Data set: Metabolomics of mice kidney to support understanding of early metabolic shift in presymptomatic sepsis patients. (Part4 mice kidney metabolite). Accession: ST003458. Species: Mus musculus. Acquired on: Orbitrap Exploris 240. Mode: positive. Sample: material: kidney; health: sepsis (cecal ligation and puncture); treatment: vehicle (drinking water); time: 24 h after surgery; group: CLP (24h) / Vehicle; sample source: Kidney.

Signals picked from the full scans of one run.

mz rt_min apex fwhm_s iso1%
345.225 5.62 4.6e5 3 -
456.207 5.62 3.9e5 2 -
631.792 5.63 1.1e6 3 61
282.142 5.63 5.0e5 3 -
318.166 5.63 5.0e5 4 -
242.150 5.63 4.9e5 3 -
671.863 5.63 4.9e5 3 61
409.245 5.63 4.0e5 4 -
451.266 5.63 2.9e5 3 -
283.129 5.64 1.8e6 3 13
316.212 5.64 1.3e6 3 -
132.102 5.64 6.9e5 7 -
312.153 5.64 5.2e5 3 -
225.121 5.64 4.9e5 3 -
157.133 5.64 4.5e5 3 -
221.092 5.64 4.1e5 7 -
423.260 5.64 4.0e5 3 -
522.302 5.64 3.1e5 3 -
305.111 5.64 3.1e5 3 -
521.799 5.64 2.5e5 3 -
136.076 5.65 1.4e6 3 -
290.171 5.65 1.1e6 3 -
385.735 5.65 8.4e5 3 46
340.198 5.65 5.5e5 3 -
446.273 5.65 5.0e5 3 -
236.092 5.65 4.6e5 3 -
291.074 5.65 4.0e5 3 -
334.197 5.65 4.0e5 3 -
506.233 5.65 3.4e5 4 -
459.293 5.65 3.0e5 5 -
489.257 5.65 2.7e5 3 -
460.259 5.65 2.4e5 3 45
302.196 5.66 1.8e6 3 15
295.129 5.66 1.2e6 3 -
415.279 5.66 3.3e5 3 -
422.586 5.66 2.9e5 3 -
353.216 5.66 2.7e5 3 -
279.198 5.66 2.5e5 3 -
89.060 5.67 1.0e6 3 -
133.086 5.67 9.3e5 3 -
